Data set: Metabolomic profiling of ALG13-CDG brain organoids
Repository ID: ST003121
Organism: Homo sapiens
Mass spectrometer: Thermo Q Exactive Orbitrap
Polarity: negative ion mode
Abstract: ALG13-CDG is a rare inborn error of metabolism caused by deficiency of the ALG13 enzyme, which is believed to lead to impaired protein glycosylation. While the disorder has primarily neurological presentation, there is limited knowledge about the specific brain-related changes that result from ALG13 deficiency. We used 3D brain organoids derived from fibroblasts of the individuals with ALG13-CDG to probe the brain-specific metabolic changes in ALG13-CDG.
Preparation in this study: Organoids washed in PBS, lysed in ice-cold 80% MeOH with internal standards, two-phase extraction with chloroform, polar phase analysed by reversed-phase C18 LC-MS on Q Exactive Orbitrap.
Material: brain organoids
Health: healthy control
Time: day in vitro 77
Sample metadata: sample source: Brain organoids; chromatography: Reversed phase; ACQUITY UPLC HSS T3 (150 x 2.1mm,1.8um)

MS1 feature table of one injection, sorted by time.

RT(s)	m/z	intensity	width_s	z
1450	142.095	1.8e6	13	-
1450	283.103	1.3e6	109	-
1450	337.285	1.0e6	50	-
1450	223.095	9.5e5	11	-
1450	241.156	6.8e5	18	-
1451	271.085	1.1e6	49	-
1451	169.017	6.9e5	60	-
1451	223.083	5.3e5	50	-
1452	330.228	2.0e6	10	1
1452	270.088	1.7e6	51	-
1452	255.072	8.0e5	55	-
1452	358.222	7.6e5	17	-
1452	316.212	5.5e5	17	-
1452	270.207	1.2e6	9	1
1452	297.218	4.9e5	23	-
1453	269.088	1.6e7	54	1
1453	73.029	1.0e7	5	-
1453	268.191	2.0e6	13	1
1453	385.306	3.1e6	10	1
1454	298.202	6.1e6	12	1
1454	209.067	2.8e6	50	-
1455	511.412	5.8e5	10	-
1455	190.124	5.4e5	11	-
1456	302.197	2.3e6	9	1
1456	495.344	1.1e6	23	-
1456	270.171	4.4e6	23	1
1457	100.934	8.2e6	179	-
1457	74.033	2.2e6	3	-
1457	294.132	1.2e6	29	-
1457	552.438	5.1e5	11	1
1457	308.147	1.6e7	30	1
1457	227.142	4.2e6	3	-
1457	455.312	2.5e6	17	1
1457	469.328	2.2e6	13	1
1457	441.333	9.1e5	9	1
1457	439.281	8.2e5	27	-
1458	436.219	1.5e7	16	1
1458	116.929	1.2e7	9	-
1458	469.292	3.8e6	15	1
1458	385.270	2.1e6	28	1
1458	297.181	1.6e6	14	-
1458	526.358	8.5e5	11	-
1458	132.943	7.2e5	82	-
1458	386.254	6.3e5	17	-
1458	418.263	5.7e5	8	-
1458	211.153	8.1e6	5	-
1458	322.132	1.7e6	22	-
1458	497.360	1.3e6	10	-
1458	390.150	1.1e6	40	-
1458	566.454	9.5e5	25	1
1458	541.350	8.6e5	16	-
1458	491.274	8.3e5	7	-
1458	557.283	5.8e5	21	-
1459	128.950	1.3e6	96	-
1459	654.506	5.1e5	6	-
1459	496.348	4.9e5	10	-
1460	226.139	9.1e6	6	-
1460	326.069	2.6e6	13	1
1460	131.944	2.6e6	236	-
1460	262.121	1.7e6	17	1
1460	226.180	1.4e6	7	-
1460	510.392	1.3e6	13	1
1460	438.216	1.1e6	12	1
1460	225.683	7.8e5	5	-
1460	284.103	7.6e5	19	-
1460	380.077	7.2e5	11	-
1460	401.265	5.8e5	14	-
1460	525.355	2.2e6	14	-
1460	226.608	9.4e5	3	-
1460	210.143	7.9e5	9	-
1460	77.674	6.3e5	11	-
1460	75.034	5.8e5	13	-
1460	98.939	5.6e5	72	-
1460	183.158	5.4e5	7	-
1461	324.121	1.9e6	18	1
1461	973.540	6.9e5	15	-
1461	225.157	5.7e5	14	-
1461	284.150	9.7e5	13	-
1461	493.328	8.1e5	25	-
1461	481.292	5.0e5	21	-
1462	116.929	1.2e7	4	-
1462	128.108	6.9e6	7	1
1462	227.142	5.5e6	14	1
1462	182.155	4.2e6	14	-
1462	467.313	2.4e6	22	1
1462	210.144	1.5e6	3	-
1462	227.154	1.2e6	13	-
1462	450.235	5.8e5	23	-
1462	436.318	5.6e5	10	-
1462	724.412	4.3e6	14	1
1462	126.129	2.6e6	11	-
1462	521.324	9.0e5	14	-
1463	210.144	2.3e6	7	-
1463	437.223	1.8e6	11	-
1463	211.156	1.1e6	5	-
1464	228.149	7.4e6	15	-
1464	226.137	3.6e6	12	-
1464	226.154	2.3e6	15	-
1464	99.009	5.0e5	28	-
1465	141.017	1.1e7	3	-
